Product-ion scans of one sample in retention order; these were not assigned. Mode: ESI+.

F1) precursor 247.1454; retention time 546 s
  Ion m/z INTENSITY
   82.898         5
  104.948        12
  107.018         8
  124.048       100
  125.046         6
  132.952         5
  148.050        13
  165.081         5
  176.979         5
  184.859        10

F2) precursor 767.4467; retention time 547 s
  Ion m/z INTENSITY
  102.083         5
  104.954         3
  184.857         2
  191.003         3
  198.949         4
  228.956         2
  244.927         2
  254.963         3
  268.971         2
  519.258        10
  520.259         4
  615.588         2
  685.437       100
  686.443        43
  687.447        15
  688.448         3
  763.684         2
  765.412         4

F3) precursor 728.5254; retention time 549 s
  Ion m/z INTENSITY
  551.502         6
  552.507         3
  573.483         8
  574.482         2
  671.465         6
  672.467         3
  685.440       100
  686.442        48
  687.447        10
  728.529         3

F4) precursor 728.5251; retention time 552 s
  Ion m/z INTENSITY
  120.926         8
  177.992         9
  184.858         3
  194.975        13
  537.479         4
  551.502        35
  552.507        11
  553.504         3
  559.469         3
  573.483        24
  574.490        11
  671.465        30
  672.468        16
  673.474         3
  685.439       100
  686.443        49
  687.439         9
  728.521        14

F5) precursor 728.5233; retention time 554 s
  Ion m/z INTENSITY
  120.927        26
  177.994        16
  184.860         6
  194.975        51
  519.258         7
  537.484        26
  538.483         6
  551.501        86
  552.502        27
  573.483        56
  574.489        29
  671.466        50
  672.468        24
  673.469         5
  685.438       100
  686.441        44
  687.439         9
  728.523        24

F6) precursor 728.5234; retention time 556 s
  Ion m/z INTENSITY
  120.926        19
  177.993        11
  194.975       100
  256.798        13
  537.484        37
  538.485        11
  551.503        74
  552.504        26
  553.509         9
  573.483        45
  574.489        31
  575.504         9
  671.465        68
  672.472        26
  685.438        56
  686.439        33
  687.449        10
  728.523        24

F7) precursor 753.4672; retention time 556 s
  Ion m/z INTENSITY
   80.902         7
  181.965         9
  198.948        45
  242.827         8
  254.804         5
  256.800         6
  300.789        12
  302.785         9
  342.761        11
  400.722        13
  420.702         5
  432.682         6
  460.681         8
  519.256        11
  520.259         6
  750.504        19
  751.506         7
  753.470       100

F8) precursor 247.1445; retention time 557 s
  Ion m/z INTENSITY
   80.899         3
   83.014         3
  107.018         6
  124.048       100
  125.052        10
  148.052        25
  149.060         3
  165.082        11
  189.085         2

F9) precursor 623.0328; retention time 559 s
  Ion m/z INTENSITY
  184.859         9
  242.825         5
  329.939         5
  331.937         8
  346.776         5
  351.944         5
  393.960        11
  413.967         9
  415.963        11
  455.987        11
  457.977         6
  475.988        15
  477.982        29
  494.005         5
  540.002        78
  541.008        11
  558.013        28
  623.032       100

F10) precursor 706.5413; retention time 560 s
  Ion m/z INTENSITY
  104.949         5
  186.968         6
  188.937         3
  214.943        10
  228.959       100
  229.965         5
  230.934         5
  244.930         6
  254.962         7
  268.980        13
  308.865         8
  310.972         3
  378.963         8
  392.981        24
  393.982         3
  460.973         3
  474.989         4
  551.501         6

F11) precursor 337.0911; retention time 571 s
  Ion m/z INTENSITY
   90.930         6
  104.949       100
  106.956         2
  110.028         3
  138.033         2
  172.947         6
  186.965        16
  220.038         2
  254.962         4
  270.883         3
  292.963         3
  294.971         2
  303.891         2
  337.094        14

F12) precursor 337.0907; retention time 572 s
  Ion m/z INTENSITY
   90.928         7
  104.949       100
  105.952         7
  110.030        10
  123.017         7
  172.948        13
  175.005         6
  186.967        17
  228.865         6
  244.144         7
  253.881        10
  254.963        10
  264.894         7
  288.897        11
  292.972         7
  293.969         6
  310.907         6
  337.091        52

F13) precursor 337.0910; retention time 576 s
  Ion m/z INTENSITY
   98.932        30
  110.029        29
  116.945        24
  134.957        13
  147.081        11
  172.945        12
  228.871        17
  244.886        30
  246.881        46
  250.953        16
  256.946        12
  270.888        11
  274.956        50
  288.897        22
  290.897        14
  292.968       100
  303.881        11
  337.090        26

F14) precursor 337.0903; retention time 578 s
  Ion m/z INTENSITY
   70.013        11
   98.931        60
  110.030        36
  116.945        34
  129.062        14
  134.959        10
  147.076         9
  224.911         7
  234.934         9
  244.143        17
  250.950        10
  256.942        33
  270.883        14
  274.957        42
  288.896        13
  292.969       100
  293.971         8
  337.089        27

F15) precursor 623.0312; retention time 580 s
  Ion m/z INTENSITY
  289.925         4
  290.927         4
  331.939         6
  351.946         5
  353.943         4
  393.960        21
  395.957         4
  413.966        13
  415.963        11
  455.980        16
  457.977         5
  475.986        16
  477.983        25
  540.003        83
  541.010        10
  558.014        28
  623.033       100

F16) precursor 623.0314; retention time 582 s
  Ion m/z INTENSITY
  289.930         5
  290.919         5
  308.942         4
  331.936         9
  351.948         6
  353.944         4
  393.960        16
  413.965         9
  415.962        12
  455.980        14
  457.979         5
  475.987        23
  477.986        38
  540.003        82
  541.004         4
  558.015        30
  623.031       100

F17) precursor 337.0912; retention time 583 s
  Ion m/z INTENSITY
   70.012        10
   84.033         7
   98.931        30
  110.029        45
  116.946        20
  129.064         8
  130.049         7
  134.958        19
  147.078         6
  152.974         6
  217.107         8
  244.144        15
  250.950        10
  252.950        13
  256.943        18
  274.955        45
  292.968       100
  337.091        17

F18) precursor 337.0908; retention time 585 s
  Ion m/z INTENSITY
   70.013        15
   98.931        38
  110.029        54
  116.944        31
  120.042        11
  129.065        13
  134.959        17
  147.078        25
  217.108        12
  232.945        11
  234.936         8
  244.145        10
  252.954         8
  256.946        22
  270.956        10
  274.956        46
  292.968       100
  337.092        20

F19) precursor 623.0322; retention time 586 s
  Ion m/z INTENSITY
  289.927         6
  331.936         5
  351.946         5
  393.959        17
  413.968        11
  415.963        13
  455.980        13
  457.975         7
  475.987        19
  477.983        32
  540.003        79
  541.005         8
  558.013        28
  623.033       100

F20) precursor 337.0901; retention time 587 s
  Ion m/z INTENSITY
   70.015        14
   84.033        13
   98.931        41
  110.029        73
  111.031         8
  116.945        12
  120.040        11
  129.063        25
  134.959        19
  147.078        26
  217.108        11
  240.107         8
  244.141        14
  250.948        17
  256.946        16
  274.955        40
  292.968       100
  337.093        14

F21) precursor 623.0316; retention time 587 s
  Ion m/z INTENSITY
  331.941         6
  333.929         4
  351.946         5
  353.945         4
  393.959        16
  413.966        11
  415.964        11
  455.982        15
  457.978         5
  475.988        19
  477.984        31
  478.983         4
  540.003        91
  541.005         7
  558.015        32
  623.033       100

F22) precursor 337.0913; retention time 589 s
  Ion m/z INTENSITY
   70.013        20
   84.034        15
   98.930        59
  110.030        90
  116.945        24
  129.062        16
  130.047        22
  134.959        15
  147.077        18
  152.974        16
  155.058        14
  244.145        31
  248.133        10
  256.946        18
  266.141        13
  274.956        54
  292.969       100
  337.091        39

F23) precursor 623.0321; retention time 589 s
  Ion m/z INTENSITY
  289.925         4
  290.926         4
  331.941         6
  351.945         5
  353.943         4
  393.961        14
  395.957         4
  413.970        11
  415.964        11
  455.981        12
  457.976         5
  475.988        16
  477.982        32
  478.984         6
  540.002        86
  541.005        11
  558.015        24
  623.032       100

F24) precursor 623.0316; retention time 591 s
  Ion m/z INTENSITY
  289.929         4
  331.940         7
  351.946         5
  353.941         5
  373.953         4
  393.960        15
  413.967         9
  415.964        11
  455.981        15
  457.976         4
  475.986        18
  477.982        29
  540.002        78
  541.006        11
  558.013        26
  623.032       100

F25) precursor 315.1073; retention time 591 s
  Ion m/z INTENSITY
   98.930       100
  104.990        27
  116.946        38
  134.959        25
  149.025        88
  150.029         9
  152.973        20
  176.959         6
  194.971         7
  252.941         7
  256.946         9
  274.957         7
  290.932        21
  291.932         5
  292.966        21
  293.972         7
  308.945        10
  310.942         6

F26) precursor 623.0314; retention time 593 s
  Ion m/z INTENSITY
  290.908         4
  331.940         7
  351.947         6
  373.951         5
  393.960        13
  413.968        10
  415.964         9
  455.981        12
  457.972         4
  475.986        16
  477.984        28
  540.002        82
  541.005         9
  558.013        30
  559.014         5
  623.032       100

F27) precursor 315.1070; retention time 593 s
  Ion m/z INTENSITY
   86.049         6
   98.931       100
  104.990        42
  110.027         8
  116.945        51
  134.959        25
  149.025        88
  152.973        26
  194.969        10
  213.989         7
  248.916         8
  250.915         6
  252.947         6
  256.948         8
  274.955        10
  290.934         7
  292.969        27
  308.940        16

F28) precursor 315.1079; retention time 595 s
  Ion m/z INTENSITY
   98.930        52
  104.991        31
  116.946        41
  134.958        17
  149.025       100
  150.028         9
  152.971        10
  176.960         6
  194.972         7
  210.945         6
  212.986         5
  252.937         5
  274.955        11
  290.927         5
  291.928         5
  292.967        12
  293.974         5
  308.944        11

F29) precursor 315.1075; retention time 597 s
  Ion m/z INTENSITY
   98.930        43
  104.990        28
  110.029         8
  116.947        27
  134.957        14
  140.930         4
  148.937         4
  149.024       100
  150.027         7
  172.911         6
  192.940         6
  194.970         5
  212.983         5
  272.919         4
  274.953        13
  290.930        13
  292.969        14
  308.939         4

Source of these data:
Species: Pseudomonas fluorescens
Mass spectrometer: impact HD
Strain: DSM 106121
Medium: DSMZ medium 514
Extract: water
Setting: growth temperature 28 C
Project: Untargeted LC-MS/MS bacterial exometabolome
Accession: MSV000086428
